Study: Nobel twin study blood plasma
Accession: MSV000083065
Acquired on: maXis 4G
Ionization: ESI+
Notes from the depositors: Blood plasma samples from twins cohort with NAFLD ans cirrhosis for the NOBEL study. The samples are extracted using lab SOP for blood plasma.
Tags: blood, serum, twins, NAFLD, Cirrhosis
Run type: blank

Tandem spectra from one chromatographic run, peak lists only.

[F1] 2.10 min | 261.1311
strong (>30%): 261.133
medium (5-30%): 217.996 204.995 201.070 197.976 177.049 159.945 158.941 146.991 141.957 135.013 116.998 100.989 99.046

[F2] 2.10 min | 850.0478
strong (>30%): 850.050 808.003
medium (5-30%): 778.539 700.900 675.985 658.945 657.432 600.162 563.962 544.345 543.950 496.544 450.974 280.843

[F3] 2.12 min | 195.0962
strong (>30%): 195.097 136.050 135.044
medium (5-30%): 165.094 154.964 153.912 152.956 151.112 146.972 138.065 134.984 113.060 107.093 79.055

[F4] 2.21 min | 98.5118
strong (>30%): 96.531 96.009 87.005
medium (5-30%): 98.511 87.506 76.017

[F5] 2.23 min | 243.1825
strong (>30%): 243.184 102.091
medium (5-30%): 233.038 220.946 219.086 219.017 185.985 181.900 175.976 159.967 153.953 141.960 123.119 85.063

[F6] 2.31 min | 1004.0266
strong (>30%): 944.001
medium (5-30%): 944.963 760.836 755.917 686.732 680.566 663.807 622.897 594.633 538.326 534.469 470.201 295.144 264.974

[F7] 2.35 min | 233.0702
strong (>30%): 233.071 172.103 115.006 84.958
medium (5-30%): 223.087 211.145 205.073 198.020 165.044 156.099 139.955 137.098 130.923 106.029

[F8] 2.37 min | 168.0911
strong (>30%): 168.091 150.119 84.959
medium (5-30%): 151.030 149.120 149.062 125.982 125.087 121.051 117.092 116.000 110.059 107.088 97.994

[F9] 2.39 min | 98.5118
strong (>30%): 96.008 87.004
medium (5-30%): 88.003 86.005 82.996 77.999
weak (<5%): 87.051 78.994 76.998

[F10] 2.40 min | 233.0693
strong (>30%): 233.068 205.077 84.959
medium (5-30%): 223.083 206.089 172.104 165.045 163.027 162.972 152.956 147.031 145.016 125.980 121.051

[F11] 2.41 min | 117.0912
strong (>30%): 107.021
medium (5-30%): 111.971 106.987 90.945 87.006 77.997

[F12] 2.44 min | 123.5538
strong (>30%): 121.051 112.044
medium (5-30%): 113.965 109.026 88.023

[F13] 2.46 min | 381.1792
strong (>30%): 251.079 233.070 187.062
medium (5-30%): 331.088 328.913 325.924 321.065 255.071 245.127 231.097 228.098 225.090 223.081 204.982

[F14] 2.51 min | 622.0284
strong (>30%): 622.030
medium (5-30%): 540.013 477.986 393.968 229.924
weak (<5%): 475.985 289.948 271.934 248.915 247.933 246.921 229.954 228.910 125.989

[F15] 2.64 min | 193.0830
strong (>30%): 193.085 135.045
medium (5-30%): 172.989 167.031 164.984 156.038 149.094 146.958 137.096 134.924 132.098 124.993 101.939 99.971

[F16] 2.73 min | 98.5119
strong (>30%): 96.010 87.003 77.998
medium (5-30%): 97.009 94.026 82.994
weak (<5%): 88.020

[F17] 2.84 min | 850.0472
strong (>30%): 808.001
medium (5-30%): 809.012 448.776 441.977 423.313 421.047 394.037 370.008 359.952 332.034 327.994 322.928 175.037 80.949

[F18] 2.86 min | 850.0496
strong (>30%): 808.002
medium (5-30%): 760.916 742.090 684.337 676.020 633.545 543.972 449.465 445.872 441.989 369.996 317.938 216.955 162.022

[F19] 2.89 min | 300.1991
strong (>30%): 300.200 193.138 123.116 102.091
medium (5-30%): 216.123 206.142 202.109 159.063 145.048 81.070
weak (<5%): 234.174 203.109 128.110 103.094

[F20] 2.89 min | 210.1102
strong (>30%): 210.108
medium (5-30%): 196.959 191.144 191.070 191.017 173.073 152.959 152.059 150.938 137.052 106.027 97.100 84.960 82.945

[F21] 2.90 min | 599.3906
strong (>30%): 599.389
medium (5-30%): 557.901 540.909 490.977 482.952 477.000 443.851 441.751 410.792 385.254 297.129 216.123 123.119 102.090

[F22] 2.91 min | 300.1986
strong (>30%): 300.199 193.139
medium (5-30%): 216.122 202.108 159.063 123.117 102.091
weak (<5%): 242.143 234.175 145.051 124.120 115.041 99.044 84.078

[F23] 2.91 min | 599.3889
strong (>30%): 599.398
medium (5-30%): 525.214 499.298 450.073 385.264 313.804 276.941 265.952 233.100 232.102 216.128 203.032 131.002 123.118

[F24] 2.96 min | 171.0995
strong (>30%): 171.098
medium (5-30%): 153.097 147.031 141.024 132.006 131.927 130.006 125.097 118.013 111.078 110.068 104.006 93.073 83.020

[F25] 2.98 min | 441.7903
strong (>30%): 441.790
medium (5-30%): 426.234 401.042 366.192 331.207 319.189 285.075 259.724 233.051 210.113 205.071 166.161 123.114 81.070

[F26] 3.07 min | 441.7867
strong (>30%): 441.785 102.091
medium (5-30%): 419.206 379.022 360.862 347.182 347.006 339.229 337.059 331.985 288.989 259.986 172.043 145.050

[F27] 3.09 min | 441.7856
strong (>30%): 441.787
medium (5-30%): 440.203 439.023 358.231 352.038 343.966 274.006 202.102 187.011 175.973 171.101 123.116 115.038 102.091

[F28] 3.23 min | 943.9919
strong (>30%): 943.993
medium (5-30%): 779.874 692.551 681.738 647.742 634.169 631.282 518.874 500.934 457.039 418.974 400.853 260.919 80.939

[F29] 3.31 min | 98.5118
strong (>30%): 87.003
medium (5-30%): 96.005 95.011 88.002 77.999

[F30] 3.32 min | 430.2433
strong (>30%): 430.246 216.125
medium (5-30%): 339.938 336.779 217.124 202.113 159.065 156.089 131.001 115.040
weak (<5%): 330.022 321.054 267.134 102.092

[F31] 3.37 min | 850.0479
strong (>30%): 808.977 807.996
medium (5-30%): 807.945 789.003 671.395 629.847 612.985 499.189 394.858 245.936 227.928 209.113 198.963 125.034

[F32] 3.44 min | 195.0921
strong (>30%): 195.089 138.067 123.042
medium (5-30%): 188.976 183.051 179.110 159.014 154.966 149.015 143.974 138.040 137.097 123.084 98.982

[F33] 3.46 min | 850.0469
strong (>30%): 809.020 808.004
medium (5-30%): 807.849 679.837 675.974 573.427 567.298 522.883 476.805 355.202 302.740 268.108 243.115 153.002

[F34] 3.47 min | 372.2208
strong (>30%): 372.223 217.124 193.141
medium (5-30%): 351.837 288.197 285.999 216.117 171.125 159.067 157.014 145.051 140.999 109.062 102.091

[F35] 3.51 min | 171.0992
strong (>30%): 171.098
medium (5-30%): 153.126 149.945 148.016 142.072 133.101 131.926 130.966 113.060 95.084 90.900
weak (<5%): 126.971

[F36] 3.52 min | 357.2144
strong (>30%): 357.215 250.156
medium (5-30%): 263.159 216.121 202.106 159.065 143.094 123.115 115.039 102.091 99.044
weak (<5%): 245.151 145.049 81.067

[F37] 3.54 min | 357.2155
strong (>30%): 357.218 250.155
medium (5-30%): 310.222 291.201 263.159 217.128 216.124 202.105 166.058 143.096 123.119 115.039 99.043
weak (<5%): 184.135

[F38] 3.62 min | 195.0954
strong (>30%): 180.958 179.103 177.045 165.009 149.029 142.971 138.071 125.963 122.008 111.983 110.975 85.099
medium (5-30%): 191.021

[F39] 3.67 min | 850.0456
strong (>30%): 808.004
medium (5-30%): 809.000 790.969 685.181 594.924 440.926 431.968 388.986 299.933 285.185 274.090 225.937 209.033 83.022

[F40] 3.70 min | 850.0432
strong (>30%): 808.002 431.942
medium (5-30%): 838.807 809.013 696.374 564.006 550.821 465.836 449.929 439.996 350.939 299.918 263.120 256.967

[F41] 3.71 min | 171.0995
strong (>30%): 171.100
medium (5-30%): 158.050 157.071 151.063 150.016 149.942 147.048 146.998 134.043 130.009 126.979

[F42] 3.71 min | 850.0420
strong (>30%): 808.000
medium (5-30%): 850.046 690.821 615.470 606.931 598.060 497.025 462.752 430.949 407.019 401.210 338.923 248.913 135.001

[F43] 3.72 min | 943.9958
strong (>30%): 943.991
medium (5-30%): 821.752 814.774 785.796 712.519 664.189 643.803 642.783 516.888 423.023 329.182 215.065 143.055 106.026

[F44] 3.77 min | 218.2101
strong (>30%): 218.214
medium (5-30%): 195.034 188.120 179.064 178.011 177.974 176.952 175.087 174.102 157.969 142.015 135.948 127.051 88.022

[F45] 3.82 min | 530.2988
strong (>30%): 530.300 229.157
medium (5-30%): 499.014 487.729 467.483 376.194 260.862 248.896 230.152 217.135 136.921 127.085 120.080 115.908

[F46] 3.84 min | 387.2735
strong (>30%): 205.131
medium (5-30%): 206.136 178.123
weak (<5%): 299.189 285.114 223.145 176.081 145.053 97.854

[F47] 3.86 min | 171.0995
strong (>30%): 171.098
medium (5-30%): 165.955 162.010 157.071 156.137 152.934 149.168 132.005 127.080 88.952 84.959
weak (<5%): 119.001

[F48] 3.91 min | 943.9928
strong (>30%): 943.987
medium (5-30%): 934.276 710.565 705.733 682.677 629.827 608.898 544.926 535.232 495.004 342.214 161.017 153.056 83.021

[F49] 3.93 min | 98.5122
strong (>30%): 87.003
medium (5-30%): 97.011 96.532 96.012

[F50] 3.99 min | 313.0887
strong (>30%): 313.092
medium (5-30%): 294.032 255.017 249.060 249.023 229.954 213.016 212.986 198.008 184.987 159.063 151.990 140.068 129.084

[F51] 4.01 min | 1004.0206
strong (>30%): 943.991
medium (5-30%): 947.895 945.985 945.197 944.997 855.794 840.855 774.808 731.803 711.410 445.231 331.912 143.054 80.948

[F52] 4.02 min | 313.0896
strong (>30%): 313.088
medium (5-30%): 295.113 292.038 271.261 268.996 255.098 236.974 223.097 219.978 195.003 174.897 159.069 155.910 140.920

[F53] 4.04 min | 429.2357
strong (>30%): 429.240 322.173
medium (5-30%): 395.178 368.896 363.227 322.681 250.158 229.955 202.110 184.138 159.067 123.115 121.101 84.081

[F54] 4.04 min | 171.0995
strong (>30%): 171.099
medium (5-30%): 164.998 155.110 153.094 150.015 148.066 148.016 128.065 125.014 119.969 109.100 105.001 85.066 84.961

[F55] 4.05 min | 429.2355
strong (>30%): 429.235 322.176 250.153 216.121 145.049
medium (5-30%): 371.165 327.778 264.003 161.100 159.065 143.096 123.117 115.037 81.073

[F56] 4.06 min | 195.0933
strong (>30%): 177.021 174.957 159.019 152.970 138.064 136.054 135.044 134.942 123.115 111.080 109.102 107.956
medium (5-30%): 173.968 135.024

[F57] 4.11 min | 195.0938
strong (>30%): 169.107 139.081 138.066 138.000 137.096 137.059 135.044
medium (5-30%): 191.024 180.040 177.030 169.994 149.077 139.036 101.995

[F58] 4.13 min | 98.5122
strong (>30%): 96.009 87.004
medium (5-30%): 94.027 88.008 77.999 76.020

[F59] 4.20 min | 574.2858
strong (>30%): 574.287
medium (5-30%): 507.967 375.969 361.165 360.164 339.935 248.916 245.972 217.125 216.123 215.058 159.065 124.117 82.072

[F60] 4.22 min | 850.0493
strong (>30%): 808.002
medium (5-30%): 809.004 807.930 749.658 676.998 675.970 563.967 517.451 451.945 408.804 260.788 206.859 181.108 125.039
